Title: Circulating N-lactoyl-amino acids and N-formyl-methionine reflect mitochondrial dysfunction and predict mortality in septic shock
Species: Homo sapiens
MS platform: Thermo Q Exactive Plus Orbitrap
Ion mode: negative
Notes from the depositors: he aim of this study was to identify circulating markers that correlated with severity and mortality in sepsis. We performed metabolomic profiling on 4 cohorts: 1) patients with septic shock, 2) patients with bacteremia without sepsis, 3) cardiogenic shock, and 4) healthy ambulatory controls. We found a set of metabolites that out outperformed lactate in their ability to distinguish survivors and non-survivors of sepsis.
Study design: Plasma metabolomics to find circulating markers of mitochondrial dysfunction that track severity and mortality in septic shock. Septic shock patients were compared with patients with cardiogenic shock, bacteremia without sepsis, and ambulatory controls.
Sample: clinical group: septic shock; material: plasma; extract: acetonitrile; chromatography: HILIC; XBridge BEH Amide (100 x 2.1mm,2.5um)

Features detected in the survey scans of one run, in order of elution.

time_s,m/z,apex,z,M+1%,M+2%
92,171.054,2.2e5,-,-,-
92,267.091,1.6e5,-,-,-
92,173.072,9.6e4,-,-,-
93,844.608,6.8e5,1,44,-
93,799.560,6.7e5,1,72,-
93,352.096,6.4e5,-,-,-
93,85.005,6.2e5,-,-,-
93,180.103,5.0e5,-,-,-
93,395.129,4.5e5,-,-,-
93,766.539,4.2e5,-,-,-
93,738.508,4.2e5,1,48,-
93,365.356,4.0e5,-,-,-
93,762.508,3.5e5,-,-,-
93,814.560,3.3e5,-,-,-
93,239.165,3.3e5,-,-,-
93,393.113,3.0e5,-,-,-
93,379.097,2.7e5,-,-,-
93,764.524,2.5e5,-,-,-
93,202.042,2.4e5,-,-,-
93,147.118,2.3e5,-,-,-
93,423.240,2.2e5,-,-,-
93,750.545,2.2e5,-,-,-
93,76.527,2.1e5,-,-,-
93,774.548,1.5e5,-,-,-
93,96.033,1.3e5,-,-,-
93,223.056,1.3e5,-,-,-
93,209.118,1.1e5,-,-,-
94,425.255,7.2e5,-,-,-
94,279.614,7.1e5,-,-,-
94,801.576,4.8e5,-,-,-
94,827.595,1.6e5,-,-,-
94,295.807,1.2e5,-,-,-
95,215.165,7.4e5,-,-,-
95,167.108,5.8e5,-,-,-
95,610.132,4.4e5,-,-,-
95,434.140,4.2e5,-,-,-
95,185.118,4.2e5,-,-,-
95,389.059,2.2e5,-,-,-
95,103.004,2.0e5,-,-,-
95,387.185,1.8e5,-,-,-
97,449.212,7.2e5,-,-,-
97,492.156,6.5e5,-,-,-
97,221.082,5.3e5,-,-,-
97,471.196,5.3e5,-,-,-
97,271.069,5.1e5,-,-,-
97,202.051,4.8e5,-,-,-
97,612.148,4.7e5,-,-,-
97,151.040,4.5e5,-,-,-
97,82.954,4.2e5,-,-,-
97,629.127,3.9e5,-,-,-
97,187.049,3.6e5,-,-,-
97,247.083,3.2e5,-,-,-
97,82.017,3.1e5,-,-,-
97,113.012,3.1e5,-,-,-
97,154.051,3.0e5,-,-,-
97,431.212,2.6e5,-,-,-
97,125.023,2.1e5,-,-,-
97,81.022,2.1e5,-,-,-
97,233.067,2.1e5,-,-,-
97,84.951,1.7e5,-,-,-
97,150.031,1.5e5,-,-,-
97,189.052,1.2e5,-,-,-
98,631.142,6.3e5,-,-,-
98,787.597,2.3e5,-,-,-
98,204.981,2.2e5,-,-,-
98,802.582,1.7e5,-,-,-
98,318.121,1.4e5,-,-,-
98,498.290,1.3e5,-,-,-
98,744.567,1.2e5,-,-,-
98,228.205,1.0e5,-,-,-
98,149.024,8.1e4,-,-,-
99,283.109,5.9e5,-,-,-
99,300.120,4.8e5,-,-,-
99,183.103,2.7e5,-,-,-
99,85.030,2.2e5,-,-,-
99,132.868,1.8e5,-,-,-
99,197.082,7.3e4,-,-,-
100,141.092,4.6e5,-,-,-
100,211.059,3.7e5,-,-,-
100,582.379,3.2e5,1,31,-
100,565.363,6.5e4,-,-,-
100,110.976,5.8e4,-,-,-
100,85.066,4.8e4,-,-,-
100,88.041,3.5e4,-,-,-
101,580.362,6.7e5,1,34,-
101,602.347,3.2e5,1,31,-
101,177.041,2.3e5,-,-,-
101,563.347,1.2e5,-,-,-
101,510.254,1.2e5,-,-,-
101,255.620,9.7e4,-,-,-
101,138.056,7.9e4,-,-,-
101,223.170,4.8e4,-,-,-
101,428.229,4.3e4,-,-,-
101,604.363,3.6e4,-,-,-
101,244.932,3.4e4,-,-,-
102,578.347,4.7e5,1,28,-
102,524.279,2.2e5,-,-,-
102,644.138,1.8e5,-,-,-
102,556.326,1.5e5,-,-,-
102,449.255,1.3e5,-,-,-
102,135.045,8.6e4,-,-,-
102,90.010,5.2e4,-,-,-
104,537.331,5.2e5,1,29,-
104,500.279,3.7e5,1,27,-
104,557.321,3.7e5,1,27,-
104,480.310,3.7e5,-,-,-
104,328.162,3.3e5,2,34,-
104,624.389,8.9e4,-,-,-
104,526.294,8.1e4,-,-,-
104,540.331,6.0e4,-,-,-
104,120.057,3.9e4,-,-,-
104,200.093,3.7e4,-,-,-
104,847.583,3.0e4,-,-,-
105,255.631,6.2e5,2,28,-
105,161.914,1.9e5,-,-,-
105,114.936,1.9e5,-,-,-
105,478.294,1.7e5,1,29,-
105,821.568,1.4e5,1,57,-
105,129.008,1.3e5,-,-,-
105,552.331,1.2e5,-,-,-
105,819.552,9.5e4,-,-,-
105,512.269,6.6e4,-,-,-
105,343.995,6.2e4,-,-,-
105,425.124,4.4e4,-,-,-
105,870.678,3.9e4,-,-,-
105,847.625,3.3e4,-,-,-
105,843.551,2.9e4,-,-,-
105,165.019,2.8e4,-,-,-
105,171.020,2.3e4,-,-,-
106,243.899,1.9e5,-,-,-
106,476.278,1.5e5,1,30,-
106,162.940,1.3e5,-,-,-
106,420.124,1.1e5,-,-,-
106,245.895,8.0e4,-,-,-
106,398.124,4.8e4,-,-,-
106,148.970,4.5e4,-,-,-
106,423.134,3.9e4,-,-,-
106,167.035,3.4e4,-,-,-
106,102.056,2.7e4,-,-,-
107,129.052,4.1e5,1,6,-
107,452.279,1.9e5,1,26,-
107,214.033,1.2e5,-,-,-
107,394.056,8.1e4,-,-,-
107,122.025,5.8e4,-,-,-
107,426.214,5.6e4,-,-,-
107,227.033,3.9e4,-,-,-
107,194.043,3.3e4,-,-,-
107,115.921,2.9e4,-,-,-
107,127.015,2.9e4,-,-,-
107,132.900,2.5e4,-,-,-
108,129.092,5.1e5,-,-,-
108,134.895,4.0e5,-,-,-
108,179.058,2.7e5,-,-,-
108,263.023,1.5e5,-,-,-
108,136.892,1.4e5,-,-,-
108,281.101,1.1e5,-,-,-
108,764.557,6.1e4,1,35,-
108,135.895,5.3e4,-,-,-
108,762.544,3.5e4,-,-,-
110,458.003,1.8e5,-,-,-
110,733.551,9.8e4,1,47,-
110,216.078,8.4e4,-,-,-
110,461.997,5.9e4,-,-,-
110,147.947,5.9e4,-,-,-
110,169.834,5.8e4,-,-,-
110,172.088,5.4e4,-,-,-
110,125.900,5.3e4,-,-,-
110,229.047,4.9e4,-,-,-
110,461.368,4.1e4,-,-,-
110,143.991,3.8e4,-,-,-
110,255.582,3.3e4,-,-,-
110,457.026,2.7e4,-,-,-
110,209.082,2.6e4,-,-,-
110,561.380,2.4e4,-,-,-
111,171.986,1.4e5,-,-,-
111,198.997,8.8e4,-,-,-
111,174.996,5.8e4,-,-,-
111,149.061,5.7e4,-,-,-
111,202.007,3.7e4,-,-,-
111,395.007,3.3e4,-,-,-
111,223.065,3.1e4,-,-,-
111,331.192,3.1e4,-,-,-
111,171.832,2.8e4,-,-,-
112,171.103,1.6e5,-,-,-
112,101.981,9.0e4,-,-,-
112,115.035,6.9e4,-,-,-
112,430.984,6.8e4,-,-,-
112,427.270,5.5e4,-,-,-
112,196.942,4.4e4,-,-,-
112,268.997,4.3e4,-,-,-
112,158.871,3.3e4,-,-,-
112,228.205,2.9e4,-,-,-
112,397.005,2.7e4,-,-,-
112,136.002,2.6e4,-,-,-
113,283.109,3.6e5,1,17,-
113,421.144,1.8e5,1,20,-
113,243.056,1.6e5,-,-,-
113,432.981,9.9e4,-,-,-
113,314.100,9.6e4,-,-,-
113,115.035,9.0e4,-,-,-
